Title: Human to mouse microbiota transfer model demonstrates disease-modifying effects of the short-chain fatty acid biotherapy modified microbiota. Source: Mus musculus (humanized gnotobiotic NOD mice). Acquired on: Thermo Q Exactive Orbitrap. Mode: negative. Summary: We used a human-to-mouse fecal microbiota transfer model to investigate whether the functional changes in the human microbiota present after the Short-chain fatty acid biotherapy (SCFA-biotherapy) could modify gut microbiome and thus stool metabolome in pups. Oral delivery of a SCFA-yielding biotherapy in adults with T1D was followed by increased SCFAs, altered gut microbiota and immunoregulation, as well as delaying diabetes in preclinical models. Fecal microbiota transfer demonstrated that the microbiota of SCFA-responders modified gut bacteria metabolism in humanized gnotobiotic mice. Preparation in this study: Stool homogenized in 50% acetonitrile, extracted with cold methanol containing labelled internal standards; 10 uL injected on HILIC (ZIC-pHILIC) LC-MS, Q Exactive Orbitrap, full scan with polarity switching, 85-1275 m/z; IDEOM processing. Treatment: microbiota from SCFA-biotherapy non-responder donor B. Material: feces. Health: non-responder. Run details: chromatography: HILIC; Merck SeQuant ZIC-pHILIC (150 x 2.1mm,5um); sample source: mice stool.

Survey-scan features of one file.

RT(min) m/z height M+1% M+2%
15.33 268.0491 3.4e5 - -
15.33 210.0518 3.2e5 - -
15.33 329.1109 2.9e5 - -
15.35 230.0304 1.5e6 - -
15.35 379.1719 3.9e5 - -
15.35 283.0966 2.8e5 - -
15.36 336.0936 1.7e6 - -
15.36 476.1522 6.1e5 - -
15.36 318.0821 4.3e5 - -
15.36 275.0766 3.9e5 - -
15.36 311.0563 3.7e5 - -
15.36 384.1884 2.8e5 - -
15.38 218.0127 2.2e6 - -
15.38 246.0440 1.6e6 - -
15.38 323.0281 8.9e5 - -
15.38 131.0461 4.9e5 - -
15.38 432.1987 3.9e5 - -
15.38 126.0195 3.5e5 - -
15.38 458.1408 3.1e5 - -
15.38 232.0825 3.0e5 - -
15.38 279.0176 3.0e5 - -
15.39 102.0559 2.3e6 - -
15.39 259.0457 1.5e6 11 -
15.39 202.0357 8.5e5 - -
15.39 251.0229 8.1e5 - -
15.39 137.0536 5.8e5 - -
15.39 200.0676 4.1e5 - -
15.39 244.0582 3.7e5 - -
15.39 174.0771 3.0e5 - -
15.39 323.7249 2.8e5 - -
15.41 408.0957 6.0e5 - -
15.42 308.1614 3.1e5 - -
15.42 371.1208 2.7e5 - -
15.42 87.0085 2.7e5 - -
15.44 243.0509 2.0e6 - -
15.44 317.1101 1.0e6 - -
15.44 486.0906 5.4e5 - -
15.44 973.1876 3.4e5 44 -
15.44 307.1514 2.7e5 - -
15.45 293.0996 7.1e5 16 -
15.45 377.1559 2.8e5 - -
15.47 301.1157 2.7e6 14 -
15.47 258.0383 9.2e5 - -
15.47 244.0459 7.4e5 - -
15.47 89.0242 6.2e5 - -
15.47 146.0822 3.7e5 - -
15.47 369.1296 2.9e5 - -
15.48 182.0458 6.5e5 - -
15.48 351.0389 3.3e5 - -
15.48 413.1310 2.6e5 - -
15.50 274.1045 2.0e6 12 -
15.50 260.0887 1.8e6 11 -
15.50 90.9712 1.4e6 - -
15.50 206.9967 9.5e5 - -
15.50 166.0145 5.8e5 - -
15.50 274.0555 4.5e5 - -
15.50 126.0031 4.5e5 - -
15.50 242.0779 4.3e5 - -
15.50 433.1561 4.3e5 - -
15.50 306.0826 3.2e5 - -
15.51 402.1036 1.6e6 21 -
15.51 148.0332 1.3e6 - -
15.51 366.0497 1.0e6 - -
15.51 319.0969 3.4e5 - -
15.51 208.0285 2.7e5 - -
15.53 357.1044 8.4e5 - -
15.53 337.0944 6.0e5 - -
15.53 356.0987 5.9e5 - -
15.53 250.0932 5.1e5 - -
15.53 434.2142 3.5e5 - -
15.53 486.5920 2.6e5 - -
15.55 300.0843 1.7e6 - -
15.55 165.0556 1.0e6 - -
15.55 252.0545 9.1e5 - -
15.55 189.0515 4.4e5 - -
15.55 278.0882 4.0e5 - -
15.55 293.0456 3.2e5 - -
15.56 289.1405 5.7e5 - -
15.56 162.0407 2.7e5 - -
15.56 330.1429 2.6e5 - -
15.58 303.1196 3.1e5 - -
15.59 365.1560 3.6e5 - -
15.59 159.0537 2.9e5 - -
15.61 182.0128 1.7e6 - -
15.61 281.1255 7.4e5 - -
15.61 272.0772 7.1e5 - -
15.61 361.1246 5.6e5 - -
15.61 171.0410 5.0e5 - -
15.62 279.1073 7.5e5 - -
15.62 270.1207 6.9e5 - -
15.62 117.0099 5.1e5 - -
15.62 245.0333 4.1e5 - -
15.62 415.1721 2.6e5 - -
15.64 285.1204 1.3e6 - -
15.64 491.2659 5.1e5 - -
15.64 270.0617 3.6e5 - -
15.64 331.1624 2.8e5 - -
15.64 264.0512 2.7e5 - -
15.64 275.1249 2.6e5 - -
15.65 117.0279 4.9e5 - -
15.65 450.1994 3.5e5 - -
15.67 273.1453 7.1e5 - -
15.67 99.0086 6.2e5 - -
15.67 207.0158 5.7e5 - -
15.67 364.0728 3.2e5 - -
15.68 167.0348 2.1e6 - -
15.68 195.0410 1.2e6 11 -
15.68 317.1471 6.1e5 - -
15.68 149.0340 2.9e5 - -
15.70 203.0672 1.4e6 - -
15.70 295.0851 9.1e5 - -
15.70 229.0826 4.1e5 - -
15.70 471.0852 3.9e5 51 -
15.71 222.0772 4.3e5 - -
15.71 295.0669 2.9e5 - -
15.71 365.1200 2.8e5 - -
15.73 139.0011 3.0e5 - -
15.73 154.9751 2.7e5 - -
15.74 358.1617 2.2e6 22 -
15.74 272.0492 7.4e5 - -
15.74 346.0557 7.0e5 - -
15.74 251.0559 5.7e5 - -
15.74 389.1254 3.1e5 - -
15.76 443.1779 1.3e6 32 -
15.77 322.1145 6.6e5 17 -
15.77 163.0400 6.0e5 - -
15.77 210.0518 4.7e5 - -
15.79 313.1402 1.5e6 18 -
15.79 154.9985 7.5e5 - -
15.79 343.0878 4.2e5 - -
15.79 194.9906 3.1e5 - -
15.79 473.1498 2.6e5 - -
15.80 90.9712 1.5e6 - -
15.80 223.0282 1.1e6 10 -
15.80 205.0353 3.4e5 - -
15.82 210.9917 2.1e6 7 -
15.82 111.0086 1.6e6 - -
15.82 369.1660 7.7e5 27 -
15.82 154.0510 6.9e5 - -
15.82 301.1035 4.6e5 - -
15.82 134.0471 3.7e5 - -
15.83 305.0878 2.6e6 11 -
15.83 266.0883 6.1e5 - -
15.83 259.0821 4.5e5 - -
15.83 374.1318 4.1e5 - -
15.83 333.0595 3.1e5 - -
15.85 232.0460 4.8e5 - -
15.85 181.0506 4.5e5 - -
15.85 303.1320 3.4e5 - -
15.85 365.0989 3.3e5 - -
15.87 210.9651 3.0e5 - -
15.87 328.0166 2.6e5 - -
15.88 286.0689 1.8e6 - -
15.88 233.0777 1.6e6 - -
15.88 321.1309 6.5e5 17 -
15.88 241.0023 6.1e5 - -
15.88 196.0701 5.9e5 - -
15.88 367.0872 3.9e5 - -
15.88 242.1144 2.7e5 - -
15.90 315.1310 2.4e6 13 -
15.90 230.0668 7.1e5 - -
15.90 212.0442 5.5e5 - -
15.90 299.0994 4.0e5 - -
15.91 468.1494 4.7e5 - -
15.91 315.0712 3.8e5 - -
15.91 215.0560 2.7e5 - -
15.93 166.0145 9.3e5 10 -
15.93 122.0247 4.5e5 - -
15.93 390.1147 2.7e5 - -
15.94 296.0885 1.2e6 - -
15.94 218.0127 9.6e5 12 -
15.96 293.1355 3.2e5 - -
15.96 108.0423 2.6e5 - -
15.97 271.1048 1.4e6 - -
15.99 181.0141 5.5e5 - -
16.00 263.0771 3.2e5 - -
16.02 160.0251 6.2e5 - -
16.02 339.1093 5.8e5 - -
16.02 323.1337 4.2e5 - -
16.03 282.0648 5.3e5 - -
16.03 446.1886 4.5e5 - -
16.03 391.1720 3.8e5 - -
16.03 255.0721 3.2e5 - -
16.05 216.1352 1.0e6 - -
16.05 244.1415 3.8e5 - -
16.05 228.0626 3.0e5 - -
16.06 265.0565 7.3e5 10 63
16.06 228.1716 5.4e5 - -
16.06 231.1348 2.8e5 - -
16.06 322.0445 2.7e5 - -
16.08 305.0813 1.0e6 22 -
16.08 195.0298 2.7e5 - -
16.10 291.0722 1.2e6 - -
16.11 95.9856 1.1e6 - -
16.11 317.1469 5.3e5 - -
16.11 303.0947 5.2e5 - -
16.13 232.0285 1.4e6 - -
16.13 246.0731 4.7e5 - -
16.13 246.1459 3.2e5 - -
16.13 268.0857 2.8e5 - -
16.14 432.1738 9.0e5 - -
16.14 219.0621 6.4e5 - -
16.14 281.1256 4.1e5 - -
16.14 258.0615 3.8e5 - -
16.16 359.0618 1.2e6 - -
16.16 286.0605 1.2e6 10 -
16.16 223.0457 7.4e5 - -
16.16 240.0513 7.1e5 13 -
16.16 293.0454 5.4e5 - -
16.16 116.0175 3.4e5 - -
16.17 349.1615 1.0e6 - -
16.17 255.0509 5.3e5 - -
16.17 204.9811 3.8e5 - -
16.17 259.1297 2.6e5 - -
16.19 289.1400 5.6e5 - -
16.19 321.0872 4.3e5 - -
16.19 140.0118 3.8e5 - -
16.19 297.0613 3.6e5 - -
16.20 327.1573 5.3e5 22 -
16.20 286.0784 3.0e5 - -
16.22 284.0237 2.7e5 - -
16.23 227.0230 4.5e5 - -
16.25 132.0665 1.8e6 6 -
16.25 259.0458 1.6e6 10 -
16.25 461.1886 7.8e5 24 -
16.25 333.0595 3.1e5 - -
16.27 333.0825 8.7e5 14 -
16.27 359.1564 2.8e5 - -
16.28 332.1462 1.8e6 18 -
16.28 167.9971 1.5e6 - -
16.28 430.1014 3.6e5 - -
16.30 307.1146 6.5e5 16 -
16.31 146.0175 3.4e5 - -
16.33 286.0028 3.7e5 - -
16.34 343.0894 6.6e5 16 -
16.34 247.0305 3.4e5 - -
16.36 433.1818 1.3e6 23 -
16.36 293.0992 7.0e5 - -
16.39 437.1411 4.4e5 19 -
16.40 262.0566 2.5e6 - -
16.40 381.2140 6.0e5 23 -
16.40 352.0884 4.9e5 22 -
16.42 315.1309 2.0e6 16 -
16.42 230.0304 8.0e5 - -
16.42 325.0928 5.0e5 - -
16.44 178.0719 1.6e6 8 -
16.44 323.1458 1.4e6 - -
16.44 282.1070 7.0e5 - -
16.44 232.1301 3.1e5 - -
16.44 345.0941 3.0e5 - -
16.45 168.0301 3.2e5 - -
16.45 332.1113 2.9e5 - -
16.45 130.5247 2.9e5 - -
16.48 276.0722 1.7e6 12 -
16.48 298.0811 1.7e6 11 8
16.48 260.0343 1.1e6 - -
16.48 322.0777 9.9e5 26 -
16.48 263.0598 2.9e5 - -
16.51 327.0831 1.5e6 15 -
16.51 251.1397 3.0e5 - -
16.53 295.1297 6.8e5 - -
16.54 389.1316 6.3e5 - -
16.56 364.1723 3.8e5 - -
16.57 261.1454 7.0e5 - -
16.57 270.0732 6.0e5 14 -
16.57 131.0349 5.5e5 - -
16.59 203.0672 1.9e6 10 -
16.59 187.0247 4.0e5 - -
16.60 367.1982 7.7e5 - -
16.60 274.1407 6.9e5 - -
16.60 274.1046 6.9e5 - -
16.60 163.0247 6.6e5 - -
16.60 133.0037 2.6e5 - -
16.62 202.1195 3.3e5 - -
16.64 90.9712 1.5e6 - -
16.64 220.8870 1.2e6 - -
16.65 95.9856 2.3e6 - -
16.65 353.0720 1.9e6 13 -
16.65 503.1611 1.0e6 - -
16.65 347.1095 5.9e5 - -
16.65 101.0242 4.5e5 - -
16.65 238.8590 3.0e5 - -
16.65 139.5028 2.8e5 - -
16.65 298.8615 2.6e5 - -
16.67 331.1623 2.6e5 - -
16.68 198.9051 1.5e6 - -
16.68 260.9054 6.0e5 - -
16.70 469.2032 4.7e5 26 -
16.71 182.9311 9.2e5 - -
16.71 154.9153 7.2e5 - -
16.71 200.9418 5.3e5 - -
16.71 316.0792 4.2e5 14 -
16.71 331.1260 2.9e5 - -
16.73 280.0129 7.9e5 13 -
16.73 216.9157 4.2e5 - -
16.73 133.0247 3.0e5 - -
16.74 172.9169 1.2e6 - -
16.74 118.9576 9.5e5 - -
16.76 236.8610 1.3e6 - -
16.76 138.9414 8.6e5 - -
16.76 204.9131 3.6e5 - -
16.76 141.9735 3.1e5 - -
16.77 247.1298 1.7e6 - -
16.77 193.0352 1.5e6 8 -
16.77 254.8618 3.0e5 - -
16.77 324.0939 2.9e5 - -
16.79 227.0198 3.3e5 - -
16.79 203.1035 2.7e5 - -
16.80 273.0616 1.5e6 12 -
16.80 229.0465 3.3e5 - -
16.82 255.0751 9.5e5 14 -
16.82 162.9474 7.1e5 - -
16.82 713.4732 5.6e5 - -
16.82 101.0242 4.1e5 - -
16.82 432.1369 3.6e5 24 -
16.82 161.9523 2.7e5 - -
16.83 513.3288 4.8e5 - -
16.86 239.1014 3.2e5 - -
16.88 487.3053 1.4e6 31 -
16.88 283.0814 5.4e5 - -
16.88 544.1881 2.8e5 - -
16.90 451.3285 9.0e5 - -
16.90 345.2140 4.3e5 - -
16.90 194.9968 3.9e5 - -
16.90 714.4763 2.7e5 - -
16.91 189.0515 8.2e5 - -
16.91 279.0174 7.0e5 - -
16.91 145.0141 5.2e5 - -
16.93 318.0945 1.7e6 - -
16.93 394.1837 4.2e5 - -
16.93 356.0502 2.8e5 - -
16.94 740.4937 4.3e5 - -
16.97 253.0387 9.0e5 - -
16.97 306.1133 3.1e5 - -
16.97 455.1890 2.8e5 - -
16.99 307.0717 2.2e6 13 -
16.99 241.0023 1.4e6 - -
16.99 275.0883 6.6e5 - -
16.99 277.1403 4.7e5 - -
16.99 677.4960 3.1e5 - -
16.99 319.0967 2.8e5 - -
17.00 289.1517 1.4e6 - -
17.00 455.0580 6.0e5 - -
17.00 287.0525 4.3e5 - -
17.00 452.3317 2.8e5 - -
17.02 223.0458 4.4e5 - -
17.02 397.2090 3.6e5 - -
17.03 335.0920 2.6e5 - -
17.05 90.9712 1.5e6 - -
17.05 217.0353 6.9e5 - -
17.05 711.2091 5.8e5 - -
17.05 131.0824 3.4e5 - -
17.05 158.0695 3.3e5 - -
17.05 733.1902 2.8e5 - -
17.05 360.1344 2.6e5 - -
17.06 393.0578 1.7e6 14 20
17.06 299.1361 1.3e6 15 -
17.06 317.0836 1.1e6 - -
17.06 515.1248 4.2e5 - -
17.06 493.0130 3.6e5 - -
17.06 452.1948 3.5e5 - -
17.08 317.1077 2.3e6 - -
17.08 674.2575 8.5e5 - -
17.08 317.1972 8.2e5 - -
17.08 345.1529 6.0e5 - -
17.08 233.1141 5.4e5 - -
17.08 991.4044 4.5e5 - -
17.08 182.0129 3.8e5 - -
17.08 343.0889 3.2e5 - -
17.08 666.2172 2.8e5 - -
17.09 377.0852 1.2e6 - -
17.09 351.0388 5.1e5 - -
17.09 695.2356 4.6e5 - -
17.09 439.0844 4.0e5 - -
17.09 625.2236 2.8e5 - -
17.11 243.0619 1.9e6 - -
17.11 657.2812 1.1e6 33 -
17.11 579.2262 7.3e5 - -
17.11 953.4513 6.9e5 50 -
17.11 267.0169 3.2e5 - -
17.11 166.9836 2.8e5 - -
17.12 673.2553 2.3e6 - -
17.12 450.2093 1.8e6 - -
17.12 665.2140 7.6e5 - -
17.12 263.1146 6.8e5 - -
17.12 675.2566 4.6e5 - -
17.12 283.0548 3.3e5 - -
17.12 617.1805 3.0e5 - -
17.12 415.1117 2.9e5 - -
17.14 375.1153 1.1e6 20 -
17.14 380.1419 3.0e5 - -
17.15 317.2068 1.5e6 - -
17.17 299.0289 5.6e5 - -
17.17 130.0326 5.0e5 - -
17.17 353.1235 3.6e5 - -
17.17 343.1447 3.1e5 - -
17.17 203.0562 2.6e5 - -
17.18 322.0776 1.6e6 18 -
17.18 489.3025 5.9e5 - -
17.20 90.9712 1.5e6 - -
